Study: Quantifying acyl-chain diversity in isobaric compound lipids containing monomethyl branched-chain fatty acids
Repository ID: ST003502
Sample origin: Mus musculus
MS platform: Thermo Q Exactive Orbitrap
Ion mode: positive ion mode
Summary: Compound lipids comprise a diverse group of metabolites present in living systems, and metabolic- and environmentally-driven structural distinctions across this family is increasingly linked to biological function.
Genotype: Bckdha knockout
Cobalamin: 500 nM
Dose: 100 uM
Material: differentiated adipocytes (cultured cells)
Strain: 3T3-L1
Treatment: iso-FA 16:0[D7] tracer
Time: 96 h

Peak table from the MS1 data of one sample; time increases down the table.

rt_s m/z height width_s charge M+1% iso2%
1520 898.785 3.2e7 8 1 65 -
1520 881.828 2.8e7 11 1 69 -
1520 802.776 6.1e6 7 - - -
1520 829.863 5.6e6 8 1 79 19
1521 803.782 2.5e8 7 1 57 16
1521 873.858 9.4e6 7 1 57 -
1521 530.515 5.3e6 8 1 40 -
1523 879.740 1.7e7 6 1 55 17
1524 874.785 5.1e8 7 1 61 22
1524 944.863 1.2e7 6 1 67 26
1524 902.815 1.0e7 7 1 63 -
1524 930.848 7.2e6 6 1 64 -
1524 958.878 6.4e6 6 1 67 25
1524 603.534 4.2e6 8 1 45 -
1524 916.831 4.0e6 8 1 52 -
1525 904.831 2.1e7 7 1 70 -
1525 890.816 1.1e7 7 1 65 -
1526 848.770 1.7e9 8 1 60 19
1526 918.847 4.0e7 7 1 66 23
1526 853.724 3.1e7 8 1 59 19
1526 575.503 2.1e7 8 1 44 -
1526 932.863 2.0e7 7 1 81 25
1527 577.518 2.1e7 9 1 38 9
1529 1627.475 6.3e6 7 - - -
1529 1658.444 3.9e6 5 1 99 45
1531 822.754 2.3e9 8 1 56 17
1531 549.487 7.7e7 8 1 37 -
1531 1632.429 5.1e6 9 1 118 72
1532 892.831 4.4e7 10 1 61 22
1532 551.503 3.4e7 8 1 36 8
1532 827.708 3.2e7 11 1 58 16
1532 878.816 2.5e7 11 1 62 -
1532 906.847 2.4e7 11 1 62 -
1532 865.803 7.9e6 13 - - -
1532 820.740 7.3e6 4 1 53 -
1532 1628.478 6.9e6 7 1 49 25
1533 822.819 8.2e6 8 1 64 -
1534 796.738 4.5e8 7 1 54 15
1534 523.471 1.8e7 8 1 36 7
1534 866.815 1.7e7 7 1 59 19
1534 880.827 9.9e6 10 - - -
1535 869.828 1.9e7 9 1 60 -
1535 853.802 5.9e6 7 - - -
1536 804.744 4.4e6 9 - - -
1537 801.694 6.6e6 8 1 55 17
1539 871.838 4.6e6 10 1 41 -
1540 843.813 7.4e7 8 1 56 18
1540 908.851 7.7e6 18 1 30 9
1540 820.739 5.6e6 4 1 59 -
1540 915.979 3.9e6 6 1 60 26
1540 845.901 1.0e8 7 1 56 16
1540 844.894 7.4e6 7 - - -
1541 873.932 4.3e6 7 1 56 16
1543 817.798 4.5e7 7 1 57 16
1543 436.342 4.0e6 23 1 32 -
1544 888.800 1.5e7 8 1 65 -
1544 882.832 6.6e6 7 - - -
1544 882.789 5.4e6 7 1 63 30
1544 492.404 3.9e6 26 - - -
1545 810.754 1.9e7 6 1 56 17
1546 820.738 5.3e6 3 1 64 -
1548 862.786 7.3e7 9 1 61 22
1548 892.903 1.3e7 7 1 59 -
1548 891.890 4.4e6 10 - - -
1548 867.740 4.3e6 9 1 65 18
1549 864.873 3.5e8 7 1 59 19
1549 863.866 1.7e7 7 - - -
1549 934.951 1.2e7 6 1 63 23
1549 926.816 9.0e6 8 1 64 24
1549 920.935 7.9e6 6 1 65 -
1549 948.967 7.2e6 7 1 64 20
1549 906.919 5.4e6 7 1 59 -
1549 890.887 4.8e6 10 - - -
1550 924.801 4.0e6 6 1 71 -
1552 841.725 4.9e6 9 - - -
1552 836.770 1.2e8 9 1 58 17
1552 900.800 2.1e7 9 1 69 -
1552 565.591 7.7e6 9 1 38 7
1553 838.857 4.3e8 7 1 56 17
1553 837.851 2.0e7 7 - - -
1553 908.935 1.7e7 7 1 60 21
1553 922.951 1.0e7 6 1 58 20
1553 894.919 1.0e7 7 1 60 19
1553 880.904 6.1e6 7 1 63 19
1554 907.845 1.4e7 7 1 65 -
1554 806.759 1.2e7 8 1 65 18
1555 810.754 6.0e7 7 1 58 15
1555 874.785 1.7e7 8 1 69 -
1555 535.508 1.1e7 8 1 38 7
1556 888.799 1.7e7 8 1 64 -
1558 883.844 3.0e8 7 1 60 25
1558 822.754 1.1e7 3 - - -
1558 911.875 9.1e6 8 1 59 -
1558 953.923 9.1e6 7 1 71 27
1558 882.838 7.8e6 8 - - -
1558 967.939 5.5e6 8 1 70 26
1558 939.907 5.2e6 7 1 79 -
1558 910.861 4.0e6 10 - - -
1558 780.743 4.9e6 8 1 56 16
1559 584.562 1.4e7 8 1 44 9
1560 927.907 3.1e7 8 1 67 22
1560 941.922 1.8e7 8 1 66 21
1560 1702.579 4.5e6 7 1 107 73
1561 857.829 8.7e8 9 1 58 18
1561 913.891 2.1e7 8 1 57 -
1561 899.875 9.4e6 9 1 69 -
1562 822.754 3.4e7 3 1 58 -
1562 856.824 2.3e7 9 - - -
1562 848.771 2.2e7 3 1 62 -
1562 820.738 1.7e7 3 1 60 -
1562 829.798 1.3e7 3 - - -
1562 855.813 6.6e6 3 - - -
1562 846.756 6.6e6 4 1 47 -
1562 818.724 6.0e6 9 1 54 -
1562 889.835 5.8e6 6 1 53 18
1562 794.722 5.8e6 5 - - -
1562 796.740 5.2e6 4 1 58 -
1562 827.783 4.0e6 8 1 69 -
1563 926.817 7.2e6 9 1 64 -
1565 831.814 7.5e8 7 1 57 17
1565 902.816 1.2e8 8 1 65 23
1565 558.547 2.9e7 8 1 33 8
1565 887.875 1.8e7 8 1 61 17
1565 830.808 1.8e7 7 - - -
1565 915.906 1.6e7 8 1 62 17
1565 873.860 9.3e6 7 1 57 15
1565 907.773 6.2e6 8 1 55 19
1565 852.872 4.6e6 8 1 67 23
1566 901.891 2.8e7 7 1 60 22
1567 900.800 1.4e7 7 1 62 -
1568 822.753 6.7e6 3 - - -
1568 820.738 3.8e6 3 - - -
1569 876.801 6.4e8 8 1 61 21
1569 905.832 1.2e7 9 - - -
1569 960.894 1.1e7 8 1 65 26
1569 603.534 6.5e6 8 1 48 -
1569 918.847 6.1e6 6 1 64 -
1569 881.755 2.5e7 7 1 63 19
1569 946.879 1.8e7 8 1 72 25
1569 932.863 1.2e7 7 1 67 -
1571 879.813 3.2e7 10 - - -
1571 848.770 4.2e6 9 - - -
1572 871.844 1.0e7 8 1 70 -
1573 577.518 4.0e7 9 1 41 10
1574 850.785 1.3e9 8 1 59 19
1574 920.863 4.3e7 8 1 65 21
1574 906.847 2.3e7 8 1 68 -
1574 934.878 2.2e7 9 1 68 25
1574 892.831 1.3e7 8 1 60 -
1575 882.791 6.1e6 6 1 73 24
1575 1688.491 4.5e6 7 1 126 78
1576 855.740 3.0e7 9 1 49 18
1577 845.829 1.3e7 9 1 54 18
1577 1662.476 4.9e6 8 1 124 67
1578 910.868 5.0e6 9 - - -
1579 824.770 1.1e9 9 1 58 18
1579 551.503 6.3e7 9 1 41 8
1580 866.813 1.4e7 14 1 52 17
1580 832.774 4.3e6 9 1 58 -
1580 891.852 3.9e6 7 - - -
1581 894.847 3.8e7 9 1 61 20
1581 880.831 2.3e7 9 1 57 20
1581 829.724 2.0e7 10 1 66 18
1581 908.862 1.8e7 9 1 71 -
1581 1636.461 7.1e6 7 1 107 66
1584 871.844 1.3e7 8 1 56 -
1584 806.759 1.2e7 7 1 56 15
1584 549.487 8.1e6 9 1 38 -
1584 928.832 3.8e6 9 - - -
1585 841.834 4.0e6 9 1 64 -
1586 864.801 4.2e7 8 1 60 -
1586 873.932 4.3e6 7 1 63 18
1587 822.753 4.7e6 5 1 56 -
1588 910.821 4.4e6 8 1 65 24
1588 845.829 1.2e7 8 1 60 17
1590 838.785 3.9e7 7 1 56 18
1591 815.819 1.3e7 8 1 55 16
1591 544.568 7.2e6 9 1 39 -
1591 542.552 4.3e6 9 1 42 -
1593 890.816 1.3e7 10 1 63 27
1593 884.806 1.0e7 7 1 63 21
1594 892.904 2.0e7 8 1 60 19
1597 561.524 4.5e6 8 1 40 -
1598 834.791 2.0e7 9 1 57 -
1598 928.832 4.9e6 8 1 60 -
1599 866.888 3.8e7 7 1 61 17
1600 563.539 7.6e6 10 1 41 9
1601 911.876 1.9e7 10 1 66 -
1601 822.754 1.6e7 3 1 55 -
1601 850.784 1.5e7 3 1 54 23
1601 820.739 1.3e7 3 1 57 -
1601 848.769 1.2e7 3 1 57 -
1601 824.769 1.2e7 3 1 48 16
1601 829.798 6.5e6 3 1 55 -
1601 857.829 5.5e6 3 1 57 -
1601 846.754 4.8e6 3 1 62 -
1601 831.812 4.8e6 3 1 50 14
1601 818.724 4.4e6 3 1 55 -
1601 794.722 4.0e6 3 1 52 -
1602 838.785 2.3e7 8 1 59 18
1602 902.816 7.1e6 7 1 69 -
1605 808.775 3.4e7 9 1 57 16
1605 535.508 2.1e7 10 1 41 -
1605 813.730 5.2e6 9 1 57 17
1605 791.748 4.8e6 9 1 52 15
1605 549.487 4.0e6 9 1 41 -
1606 537.524 1.7e7 10 1 40 8
1607 913.888 6.9e6 11 1 55 -
1607 885.861 1.2e8 7 1 62 20
1607 890.815 9.4e6 8 1 55 -
1609 930.848 1.1e7 12 1 66 -
1609 509.492 7.9e6 8 1 37 8
1609 782.759 7.2e6 7 1 55 15
1612 864.800 6.6e6 8 1 59 -
1613 859.845 1.1e8 8 1 59 18
1613 929.923 3.9e6 8 1 63 20
1615 904.832 7.8e7 10 1 65 -
1615 909.787 5.4e6 9 1 64 19
1615 932.859 4.5e6 12 1 55 -
1615 841.834 4.1e6 8 1 58 21
1616 822.754 9.6e6 3 1 54 -
1616 820.738 9.5e6 3 1 52 -
1616 848.770 6.3e6 3 1 62 -
1616 829.798 4.3e6 3 1 55 -
1618 906.841 1.9e7 13 1 43 -
1620 878.817 2.7e8 8 1 62 20
1620 883.771 1.4e7 8 1 57 19
1620 948.894 7.9e6 8 1 61 23
1620 962.910 6.0e6 8 1 75 25
1620 920.862 5.0e6 8 1 63 -
1621 934.879 6.0e6 8 1 73 -
1623 822.753 1.4e7 3 1 53 -
1623 820.738 1.3e7 3 1 51 -
1623 848.770 9.7e6 3 1 56 -
1623 850.785 8.5e6 3 1 51 -
1623 824.768 7.0e6 3 1 47 13
1623 829.797 6.4e6 3 1 51 -
1623 846.754 4.2e6 3 1 69 -
1623 818.723 3.9e6 3 1 53 -
1627 852.801 2.2e8 9 1 61 19
1627 857.756 1.1e7 10 1 59 17
1627 922.879 6.9e6 10 1 65 23
1627 579.534 6.6e6 9 1 40 9
1627 908.862 5.8e6 10 1 67 23
1627 936.894 5.3e6 9 1 72 24
1627 894.846 4.4e6 10 1 57 20
1630 577.518 5.3e6 16 1 43 -
1631 834.791 7.8e6 8 1 62 19
1632 892.832 3.9e6 8 1 63 -
1635 570.583 4.3e6 10 1 38 -
1636 843.850 1.1e7 8 1 58 17
1636 822.754 8.4e6 3 1 52 -
1636 820.738 7.7e6 3 1 54 -
1636 848.769 6.0e6 3 1 58 -
1636 551.503 5.1e6 17 1 36 7
1636 808.775 4.7e6 7 1 57 16
1636 850.783 4.6e6 3 1 53 -
1636 829.798 3.8e6 3 1 58 -
1643 544.568 1.3e7 8 1 41 8
1643 817.835 1.0e7 7 1 54 17
1644 862.822 1.1e7 8 1 61 -
1646 822.753 5.2e6 3 1 54 -
1646 820.739 5.1e6 3 1 59 -
1646 848.769 3.9e6 3 1 62 -
1650 836.806 2.8e7 9 1 57 17
1650 563.539 1.9e7 10 1 40 -
1650 841.761 7.3e6 9 1 57 18
1651 850.784 3.9e6 7 1 51 -
1653 913.892 5.2e6 10 1 65 21
1658 537.524 4.5e7 7 1 38 8
1658 810.791 2.4e7 7 1 57 17
1658 815.746 7.4e6 7 1 55 19
1658 551.503 4.8e6 7 1 40 8
1658 793.764 4.6e6 7 1 56 16
1660 932.864 9.8e6 10 1 67 23
1660 822.753 5.4e6 4 1 52 -
1660 820.738 4.7e6 4 1 55 -
1660 848.769 4.0e6 4 1 62 -
1661 887.876 7.1e6 8 1 63 20
1665 822.754 1.5e7 3 1 49 -
1665 820.739 1.2e7 3 1 55 -
1665 850.785 1.0e7 3 1 53 -
1665 848.770 1.0e7 3 1 61 -
1665 824.768 8.1e6 3 1 51 15
1665 829.798 6.5e6 3 1 52 -
1665 846.755 4.6e6 3 1 61 -
1665 876.801 4.2e6 3 1 62 -
1665 857.829 4.1e6 3 1 55 -
1665 818.724 3.9e6 3 1 59 -
1668 906.848 1.7e7 9 1 62 22
1677 880.833 1.9e7 8 1 64 20
1681 822.754 5.5e6 4 1 51 -
1681 850.785 4.3e6 3 1 57 -
1701 864.837 4.2e6 8 1 58 19
1701 822.754 5.1e6 5 1 54 -
1701 820.738 4.6e6 3 1 57 -
1709 565.555 4.6e6 8 1 36 10
1709 838.822 4.0e6 8 1 61 18
1713 369.351 5.6e6 5 1 29 4
1715 822.754 7.8e6 2 1 49 -
1715 850.784 6.0e6 2 1 53 28
1715 848.769 5.4e6 2 1 59 -
1715 820.738 5.2e6 2 1 55 -
1715 824.768 5.0e6 2 1 53 16
1745 822.754 3.9e6 1 1 53 -
